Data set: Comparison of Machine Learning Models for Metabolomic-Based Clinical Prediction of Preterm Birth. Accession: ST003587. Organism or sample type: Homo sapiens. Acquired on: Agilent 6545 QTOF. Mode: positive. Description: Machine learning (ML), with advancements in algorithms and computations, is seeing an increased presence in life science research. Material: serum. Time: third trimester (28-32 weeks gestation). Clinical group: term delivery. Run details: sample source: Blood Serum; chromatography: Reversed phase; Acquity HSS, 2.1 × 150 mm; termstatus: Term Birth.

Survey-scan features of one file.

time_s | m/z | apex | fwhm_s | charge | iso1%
473 | 304.284 | 2.8e3 | 4 | 1 | 17
473 | 623.389 | 1.3e3 | 11 | 1 | 28
473 | 200.164 | 1.0e3 | 4 | - | -
473 | 557.338 | 1.9e3 | 10 | 2 | 54
473 | 381.187 | 9.8e2 | 4 | - | -
473 | 667.417 | 6.7e2 | 11 | - | -
473 | 579.362 | 2.1e3 | 11 | 1 | 24
473 | 535.827 | 1.2e3 | 10 | - | -
473 | 579.853 | 8.8e2 | 9 | - | -
473 | 601.866 | 7.3e2 | 10 | - | -
473 | 223.063 | 6.9e2 | 4 | - | -
473 | 536.341 | 6.3e2 | 11 | - | -
474 | 337.161 | 1.1e3 | 5 | - | -
474 | 344.181 | 6.6e2 | 4 | - | -
475 | 359.239 | 2.7e3 | 9 | - | -
475 | 322.200 | 1.9e3 | 3 | 1 | 20
475 | 289.139 | 5.7e2 | 6 | - | -
475 | 513.312 | 2.3e3 | 9 | 2 | 54
475 | 295.150 | 1.4e3 | 4 | - | -
475 | 583.252 | 8.3e2 | 4 | 1 | 38
477 | 315.212 | 1.7e3 | 6 | 1 | 18
477 | 633.252 | 8.0e2 | 3 | - | -
477 | 328.151 | 1.7e3 | 3 | 1 | 28
477 | 302.999 | 2.3e3 | 4 | 1 | 16
477 | 347.040 | 2.3e3 | 2 | 2 | 42
477 | 178.013 | 2.1e3 | 4 | 2 | 25
477 | 180.963 | 1.8e3 | 5 | - | -
477 | 447.775 | 1.1e3 | 9 | - | -
477 | 413.135 | 9.0e2 | 6 | - | -
477 | 171.026 | 7.4e2 | 5 | - | -
477 | 236.073 | 6.7e2 | 5 | - | -
477 | 175.024 | 5.9e2 | 5 | - | -
478 | 219.047 | 2.8e3 | 4 | 1 | 15
478 | 150.016 | 2.6e3 | 4 | - | -
478 | 179.013 | 2.0e3 | 4 | 2 | 40
478 | 129.001 | 1.3e3 | 4 | - | -
478 | 158.519 | 1.2e3 | 4 | 2 | 28
478 | 459.067 | 1.2e3 | 4 | - | -
478 | 491.801 | 1.2e3 | 11 | - | -
478 | 339.176 | 9.8e2 | 5 | - | -
478 | 319.989 | 7.1e2 | 4 | - | -
478 | 312.155 | 6.7e2 | 4 | - | -
478 | 125.005 | 6.5e2 | 5 | - | -
478 | 239.020 | 5.8e2 | 3 | - | -
478 | 360.242 | 5.8e2 | 8 | - | -
478 | 321.166 | 4.1e3 | 4 | 1 | 15
478 | 150.513 | 9.7e2 | 4 | - | -
478 | 162.038 | 9.6e2 | 4 | - | -
478 | 259.532 | 7.0e2 | 2 | - | -
478 | 404.268 | 1.1e3 | 10 | - | -
478 | 180.012 | 1.1e3 | 3 | - | -
479 | 469.286 | 2.8e3 | 11 | 2 | 42
479 | 425.761 | 7.9e2 | 11 | - | -
479 | 292.187 | 7.5e2 | 3 | - | -
479 | 289.176 | 6.2e2 | 5 | - | -
479 | 212.088 | 2.0e3 | 5 | - | -
479 | 247.177 | 1.5e3 | 4 | - | -
479 | 250.060 | 1.4e3 | 4 | - | -
479 | 321.107 | 9.3e2 | 3 | - | -
479 | 249.109 | 8.8e2 | 4 | - | -
479 | 791.417 | 7.1e2 | 3 | - | -
479 | 385.221 | 4.2e3 | 4 | 1 | 19
480 | 225.196 | 3.6e3 | 4 | 1 | 15
480 | 402.246 | 7.5e2 | 4 | - | -
480 | 423.177 | 6.9e2 | 4 | - | -
480 | 252.056 | 5.7e2 | 4 | - | -
480 | 172.169 | 2.2e3 | 4 | - | -
480 | 286.273 | 2.2e3 | 4 | 1 | 20
481 | 425.260 | 1.8e3 | 11 | - | -
481 | 205.120 | 8.6e2 | 4 | - | -
481 | 294.203 | 9.4e2 | 4 | - | -
482 | 277.140 | 4.2e3 | 4 | 1 | 18
482 | 255.158 | 1.2e3 | 4 | - | -
482 | 397.182 | 9.5e2 | 6 | - | -
483 | 265.103 | 2.2e3 | 4 | 1 | 14
483 | 274.273 | 6.1e2 | 8 | - | -
483 | 520.302 | 5.7e2 | 12 | 2 | 61
484 | 247.130 | 2.0e3 | 4 | - | -
484 | 125.986 | 3.0e3 | 132 | - | -
484 | 249.145 | 2.7e3 | 9 | - | -
484 | 225.148 | 9.3e2 | 4 | - | -
484 | 381.233 | 8.3e2 | 8 | - | -
485 | 332.182 | 1.0e3 | 4 | - | -
485 | 275.184 | 9.3e2 | 5 | - | -
485 | 223.130 | 7.9e2 | 6 | - | -
485 | 289.140 | 1.2e3 | 4 | - | -
485 | 261.109 | 1.1e3 | 4 | - | -
485 | 476.276 | 6.0e2 | 14 | 2 | 54
486 | 353.192 | 1.9e3 | 5 | 1 | 22
486 | 209.153 | 1.0e3 | 4 | - | -
486 | 307.187 | 3.1e3 | 4 | 1 | 19
487 | 311.182 | 8.5e2 | 8 | - | -
487 | 178.123 | 1.8e3 | 4 | - | -
487 | 423.177 | 1.1e3 | 4 | - | -
487 | 492.179 | 1.0e3 | 4 | - | -
487 | 469.173 | 9.8e2 | 5 | 1 | 26
487 | 325.161 | 8.6e2 | 15 | - | -
487 | 461.270 | 8.0e2 | 8 | - | -
487 | 430.277 | 6.2e2 | 3 | 1 | 41
487 | 421.181 | 5.8e2 | 5 | - | -
487 | 241.587 | 5.7e2 | 4 | - | -
487 | 402.247 | 3.4e3 | 3 | 1 | 40
487 | 232.601 | 2.2e3 | 4 | - | -
487 | 330.166 | 1.3e3 | 4 | - | -
487 | 791.417 | 7.6e2 | 2 | - | -
487 | 404.194 | 7.5e2 | 3 | - | -
487 | 349.161 | 7.5e2 | 4 | - | -
487 | 486.163 | 6.8e2 | 4 | - | -
487 | 505.296 | 5.9e2 | 8 | - | -
488 | 417.244 | 9.4e2 | 8 | - | -
488 | 281.134 | 7.4e2 | 4 | - | -
488 | 267.120 | 7.3e2 | 4 | - | -
488 | 475.189 | 6.0e2 | 4 | - | -
488 | 425.213 | 3.7e3 | 3 | 1 | 18
489 | 265.104 | 3.3e3 | 4 | 1 | 13
489 | 156.578 | 6.7e2 | 3 | - | -
489 | 347.218 | 8.0e2 | 4 | - | -
490 | 286.273 | 3.0e3 | 4 | 1 | 19
490 | 233.114 | 2.3e3 | 4 | - | -
490 | 157.083 | 9.1e2 | 44 | - | -
491 | 457.272 | 6.4e2 | 7 | - | -
491 | 140.068 | 8.9e2 | 20 | - | -
491 | 401.249 | 6.1e2 | 7 | - | -
491 | 393.187 | 1.2e3 | 4 | - | -
492 | 299.182 | 3.8e3 | 3 | - | -
492 | 337.161 | 6.5e2 | 8 | - | -
492 | 450.320 | 1.9e3 | 3 | 1 | 29
492 | 432.309 | 1.7e3 | 3 | 1 | 30
492 | 265.147 | 1.1e3 | 3 | - | -
492 | 285.064 | 8.0e2 | 4 | - | -
492 | 630.887 | 6.9e2 | 11 | - | -
492 | 379.207 | 6.9e2 | 4 | - | -
492 | 307.150 | 6.4e2 | 12 | - | -
492 | 472.301 | 4.4e3 | 3 | 1 | 24
492 | 414.298 | 2.3e3 | 3 | 1 | 22
492 | 302.304 | 1.8e3 | 4 | 1 | 18
492 | 373.218 | 1.1e3 | 4 | - | -
492 | 244.637 | 8.3e2 | 4 | - | -
493 | 347.265 | 1.0e3 | 3 | - | -
493 | 652.398 | 8.3e2 | 8 | 2 | 62
493 | 263.161 | 4.4e3 | 6 | - | -
493 | 219.135 | 6.9e2 | 11 | - | -
494 | 437.177 | 2.2e3 | 3 | 1 | 20
494 | 299.146 | 1.2e3 | 4 | - | -
494 | 630.385 | 9.6e2 | 12 | - | -
494 | 179.142 | 6.0e2 | 4 | - | -
494 | 255.099 | 1.4e3 | 3 | - | -
494 | 608.372 | 1.3e3 | 11 | 2 | 70
494 | 586.861 | 8.7e2 | 11 | - | -
494 | 215.104 | 6.5e2 | 4 | - | -
495 | 240.120 | 2.4e3 | 5 | 1 | 13
495 | 248.161 | 7.1e2 | 3 | - | -
495 | 135.056 | 5.7e2 | 3 | - | -
495 | 233.151 | 1.9e3 | 4 | - | -
495 | 155.570 | 1.6e3 | 4 | - | -
495 | 309.130 | 7.9e2 | 5 | - | -
495 | 269.106 | 7.8e2 | 4 | - | -
495 | 253.140 | 3.4e3 | 4 | 1 | 11
495 | 275.122 | 2.1e3 | 4 | - | -
495 | 564.346 | 1.9e3 | 10 | - | -
495 | 213.148 | 1.8e3 | 4 | 1 | 19
495 | 586.359 | 1.6e3 | 10 | 1 | 31
495 | 418.252 | 8.5e2 | 13 | - | -
495 | 199.169 | 6.4e2 | 4 | - | -
496 | 185.154 | 6.8e2 | 5 | - | -
496 | 387.179 | 2.7e3 | 4 | 1 | 26
496 | 425.134 | 2.0e3 | 3 | 1 | 19
496 | 404.205 | 1.8e3 | 4 | - | -
496 | 316.187 | 7.9e2 | 4 | - | -
496 | 153.127 | 6.3e2 | 5 | - | -
496 | 432.236 | 1.7e3 | 4 | 1 | 23
497 | 564.848 | 1.0e3 | 10 | 2 | 49
497 | 207.135 | 2.2e3 | 4 | 1 | 13
497 | 189.090 | 1.0e3 | 4 | - | -
497 | 777.380 | 5.9e2 | 2 | - | -
497 | 291.205 | 9.2e2 | 3 | - | -
497 | 359.181 | 7.6e2 | 20 | - | -
497 | 725.462 | 6.8e2 | 12 | - | -
498 | 351.215 | 3.4e3 | 4 | - | -
498 | 303.215 | 3.4e3 | 4 | 1 | 21
498 | 262.177 | 6.9e2 | 3 | - | -
498 | 539.855 | 5.7e2 | 10 | - | -
498 | 343.187 | 5.7e2 | 17 | - | -
498 | 335.182 | 2.5e3 | 4 | 1 | 19
498 | 191.598 | 1.7e3 | 4 | 2 | 21
498 | 347.180 | 1.2e3 | 4 | 1 | 22
498 | 81.520 | 9.5e2 | 43 | - | -
498 | 259.129 | 5.9e2 | 7 | - | -
499 | 542.333 | 2.0e3 | 11 | 2 | 55
499 | 171.085 | 9.7e2 | 4 | - | -
499 | 374.226 | 8.7e2 | 13 | - | -
499 | 341.166 | 6.8e2 | 6 | - | -
499 | 379.171 | 6.2e2 | 7 | - | -
500 | 341.192 | 8.2e2 | 3 | - | -
500 | 280.189 | 7.2e2 | 6 | - | -
500 | 440.265 | 6.5e2 | 15 | - | -
500 | 520.320 | 1.8e3 | 11 | 2 | 60
501 | 160.956 | 6.4e2 | 85 | - | -
501 | 393.187 | 2.8e3 | 4 | 1 | 19
501 | 681.435 | 1.2e3 | 15 | - | -
501 | 126.075 | 8.0e2 | 3 | - | -
501 | 637.411 | 2.1e3 | 12 | 1 | 27
501 | 498.307 | 1.8e3 | 11 | 2 | 55
501 | 307.114 | 6.5e2 | 4 | - | -
502 | 437.176 | 1.6e3 | 4 | 1 | 26
502 | 476.294 | 1.5e3 | 11 | - | -
502 | 396.239 | 9.0e2 | 12 | - | -
502 | 309.166 | 8.8e2 | 13 | - | -
502 | 254.120 | 2.0e3 | 4 | 1 | 18
503 | 414.286 | 2.6e3 | 2 | 1 | 22
503 | 255.156 | 2.4e3 | 4 | - | -
503 | 476.185 | 1.9e3 | 3 | 1 | 24
503 | 279.192 | 9.0e2 | 7 | - | -
503 | 233.590 | 8.1e2 | 4 | - | -
503 | 452.187 | 7.4e2 | 3 | - | -
503 | 195.583 | 6.0e2 | 3 | - | -
503 | 311.145 | 2.8e3 | 4 | 1 | 14
503 | 333.166 | 1.9e3 | 4 | 1 | 18
503 | 453.178 | 1.4e3 | 4 | 1 | 23
503 | 388.200 | 1.3e3 | 3 | 2 | 42
503 | 221.117 | 1.0e3 | 3 | - | -
503 | 459.194 | 8.9e2 | 3 | - | -
503 | 470.167 | 7.0e2 | 4 | - | -
503 | 175.111 | 6.5e2 | 3 | - | -
503 | 341.120 | 5.7e2 | 3 | - | -
504 | 263.161 | 4.2e3 | 5 | 1 | 18
504 | 224.603 | 2.7e3 | 4 | 2 | 26
504 | 407.182 | 1.8e3 | 3 | 1 | 24
504 | 251.162 | 1.3e3 | 5 | - | -
504 | 449.212 | 5.7e2 | 3 | - | -
504 | 593.385 | 3.0e3 | 10 | 1 | 26
504 | 275.161 | 1.4e3 | 16 | - | -
504 | 432.309 | 7.8e2 | 3 | - | -
504 | 339.153 | 7.1e2 | 4 | - | -
504 | 262.143 | 6.4e2 | 4 | - | -
504 | 178.580 | 5.9e2 | 3 | - | -
504 | 450.319 | 2.8e3 | 3 | 1 | 28
504 | 199.169 | 5.8e2 | 7 | - | -
505 | 472.301 | 2.8e3 | 4 | 1 | 29
505 | 277.178 | 2.3e3 | 5 | 1 | 18
505 | 315.134 | 1.4e3 | 3 | 2 | 46
505 | 172.052 | 1.1e3 | 4 | - | -
505 | 454.782 | 6.8e2 | 10 | - | -
505 | 169.086 | 5.9e2 | 3 | - | -
505 | 467.166 | 3.8e3 | 4 | 1 | 24
505 | 269.171 | 2.4e3 | 4 | 1 | 17
505 | 531.218 | 1.2e3 | 3 | 1 | 27
505 | 242.069 | 1.1e3 | 3 | 2 | 35
505 | 114.502 | 9.0e2 | 4 | - | -
506 | 307.047 | 2.5e3 | 4 | 1 | 16
506 | 454.281 | 1.3e3 | 11 | - | -
506 | 324.037 | 9.6e2 | 4 | - | -
506 | 137.522 | 9.1e2 | 4 | - | -
506 | 476.796 | 8.0e2 | 12 | - | -
506 | 121.028 | 7.0e2 | 4 | - | -
506 | 93.989 | 9.4e2 | 4 | - | -
506 | 549.359 | 4.1e3 | 12 | 1 | 23
506 | 360.177 | 9.0e2 | 4 | - | -
506 | 251.126 | 6.8e2 | 6 | - | -
506 | 295.187 | 5.8e2 | 14 | - | -
507 | 379.207 | 1.9e3 | 4 | 1 | 18
507 | 275.088 | 7.6e2 | 4 | - | -
508 | 432.268 | 8.0e2 | 11 | - | -
508 | 500.377 | 6.1e2 | 11 | - | -
509 | 439.228 | 3.0e3 | 5 | 1 | 20
509 | 313.176 | 9.1e2 | 5 | - | -
510 | 506.336 | 1.0e3 | 13 | - | -
510 | 319.150 | 8.3e2 | 5 | - | -
510 | 272.293 | 6.8e2 | 4 | - | -
511 | 411.197 | 7.4e2 | 6 | - | -
511 | 171.138 | 7.1e2 | 4 | - | -
511 | 410.254 | 5.9e2 | 13 | - | -
512 | 153.127 | 7.4e2 | 5 | - | -
512 | 193.120 | 5.9e2 | 5 | - | -
512 | 209.153 | 2.1e3 | 4 | 1 | 21
512 | 456.351 | 6.1e2 | 10 | - | -
512 | 231.135 | 1.2e3 | 4 | - | -
512 | 335.218 | 9.7e2 | 4 | - | -
512 | 331.150 | 5.8e2 | 5 | - | -
512 | 233.608 | 5.8e2 | 3 | - | -
513 | 369.225 | 1.9e3 | 4 | 1 | 23
513 | 176.143 | 4.3e3 | 3 | 1 | 14
513 | 332.315 | 1.5e3 | 4 | 1 | 21
513 | 445.197 | 9.9e2 | 11 | - | -
513 | 121.089 | 6.4e2 | 3 | - | -
513 | 186.956 | 1.1e3 | 85 | - | -
513 | 281.171 | 1.1e3 | 9 | - | -
513 | 213.096 | 9.8e2 | 4 | - | -
513 | 306.203 | 8.2e2 | 3 | - | -
513 | 659.406 | 7.6e2 | 10 | 2 | 88
513 | 462.309 | 1.2e3 | 11 | - | -
513 | 122.096 | 8.4e2 | 7 | - | -
513 | 269.208 | 6.8e2 | 5 | - | -
513 | 305.171 | 6.2e2 | 9 | - | -
514 | 330.298 | 8.4e2 | 4 | - | -
514 | 303.156 | 7.6e2 | 5 | - | -
514 | 513.312 | 6.1e2 | 14 | - | -
514 | 637.895 | 6.0e2 | 10 | - | -
514 | 331.223 | 5.9e2 | 4 | - | -
515 | 128.951 | 1.5e3 | 129 | - | -
515 | 186.185 | 3.7e3 | 3 | 1 | 10
515 | 321.166 | 6.6e2 | 6 | - | -
516 | 415.209 | 1.3e3 | 4 | 1 | 27
516 | 460.267 | 7.9e2 | 4 | - | -
516 | 453.166 | 7.1e2 | 4 | - | -
517 | 207.135 | 9.4e2 | 4 | - | -
517 | 593.868 | 8.1e2 | 11 | 2 | 37
517 | 286.143 | 2.8e3 | 4 | 1 | 21
517 | 142.976 | 1.2e3 | 129 | - | -
517 | 615.380 | 9.9e2 | 11 | 2 | 78
517 | 195.583 | 1.9e3 | 3 | 2 | 21
517 | 237.145 | 7.0e2 | 4 | - | -
517 | 563.338 | 6.1e2 | 11 | - | -
518 | 355.147 | 6.6e2 | 4 | - | -
518 | 379.208 | 6.2e2 | 4 | - | -
518 | 251.125 | 5.9e2 | 4 | - | -
518 | 469.286 | 1.2e3 | 13 | - | -
518 | 277.140 | 8.4e2 | 5 | - | -
519 | 571.354 | 1.2e3 | 11 | - | -
519 | 252.122 | 1.5e3 | 4 | - | -
519 | 119.086 | 7.9e2 | 4 | - | -
519 | 251.163 | 3.5e3 | 4 | 1 | 18
519 | 523.300 | 1.5e3 | 2 | 1 | 36
519 | 317.135 | 1.5e3 | 3 | - | -
519 | 261.145 | 1.2e3 | 4 | - | -
519 | 491.298 | 1.0e3 | 14 | - | -
519 | 329.003 | 9.8e2 | 5 | - | -
519 | 272.294 | 7.2e2 | 5 | - | -
519 | 469.788 | 6.1e2 | 11 | - | -
520 | 348.988 | 3.0e3 | 4 | - | -
520 | 350.986 | 2.9e3 | 4 | - | -
520 | 135.080 | 1.5e3 | 3 | - | -
520 | 352.983 | 9.4e2 | 4 | - | -
520 | 165.572 | 8.6e2 | 3 | - | -
520 | 519.312 | 6.5e2 | 10 | - | -
520 | 407.201 | 5.7e2 | 7 | - | -
520 | 239.125 | 2.9e3 | 3 | - | -
520 | 212.200 | 2.6e3 | 4 | 1 | 13
520 | 289.176 | 1.5e3 | 4 | - | -
520 | 325.197 | 1.3e3 | 4 | 1 | 20
520 | 327.006 | 1.0e3 | 5 | - | -
520 | 98.984 | 7.9e2 | 6 | - | -
520 | 571.855 | 7.8e2 | 10 | - | -
520 | 373.254 | 2.2e3 | 6 | 1 | 21
521 | 447.273 | 1.5e3 | 14 | 2 | 47
521 | 425.260 | 1.6e3 | 14 | - | -
521 | 339.213 | 9.7e2 | 5 | - | -
522 | 164.077 | 2.2e3 | 4 | - | -
522 | 327.155 | 1.1e3 | 5 | - | -
522 | 184.591 | 3.6e3 | 4 | 2 | 24
522 | 334.258 | 3.5e3 | 5 | 1 | 20
522 | 373.152 | 1.5e3 | 4 | - | -
522 | 396.159 | 8.9e2 | 3 | - | -
522 | 185.117 | 8.2e2 | 4 | - | -
522 | 271.189 | 3.1e3 | 3 | 1 | 15
522 | 345.202 | 1.4e3 | 7 | 1 | 28
522 | 241.074 | 9.1e2 | 4 | - | -
522 | 390.142 | 8.2e2 | 3 | - | -
522 | 341.171 | 7.4e2 | 5 | - | -
522 | 599.374 | 6.8e2 | 3 | - | -
522 | 475.286 | 6.4e2 | 8 | - | -
523 | 257.174 | 3.7e3 | 4 | 1 | 14
523 | 125.096 | 6.6e2 | 4 | - | -
523 | 200.106 | 2.8e3 | 3 | 2 | 23
523 | 406.315 | 1.3e3 | 4 | - | -
523 | 527.328 | 1.1e3 | 12 | - | -
523 | 425.762 | 9.0e2 | 12 | - | -
523 | 445.207 | 6.8e2 | 4 | - | -
523 | 220.619 | 6.0e2 | 3 | - | -
524 | 549.343 | 1.3e3 | 10 | 2 | 50
524 | 330.299 | 1.7e3 | 4 | - | -
525 | 363.176 | 2.0e3 | 4 | 1 | 22
525 | 324.216 | 8.5e2 | 4 | - | -
525 | 355.148 | 6.6e2 | 4 | - | -
525 | 195.583 | 2.5e3 | 4 | 2 | 25
525 | 403.247 | 2.1e3 | 12 | 2 | 40
525 | 235.167 | 1.5e3 | 7 | - | -
525 | 527.829 | 5.9e2 | 13 | 2 | 50
526 | 309.159 | 3.9e3 | 3 | 1 | 17
526 | 379.170 | 9.4e2 | 9 | - | -
526 | 216.095 | 6.4e2 | 4 | - | -
527 | 739.479 | 1.2e3 | 11 | - | -
527 | 505.316 | 1.0e3 | 11 | 2 | 61
527 | 783.505 | 6.4e2 | 11 | - | -
528 | 329.229 | 3.5e3 | 5 | 1 | 18
528 | 381.234 | 1.6e3 | 14 | - | -
528 | 313.164 | 1.5e3 | 4 | - | -
528 | 414.283 | 1.4e3 | 4 | 1 | 22
528 | 295.152 | 1.2e3 | 5 | - | -
529 | 398.240 | 4.0e3 | 4 | 1 | 24
529 | 386.252 | 1.8e3 | 4 | 1 | 20
529 | 351.215 | 1.8e3 | 4 | 1 | 23
529 | 407.181 | 1.4e3 | 4 | - | -
529 | 468.306 | 1.0e3 | 4 | - | -
529 | 224.603 | 9.7e2 | 3 | - | -
529 | 221.117 | 7.7e2 | 5 | - | -
529 | 351.110 | 6.9e2 | 4 | - | -
529 | 759.426 | 5.8e2 | 3 | - | -
529 | 453.176 | 5.8e2 | 7 | - | -
529 | 369.225 | 1.4e3 | 4 | - | -
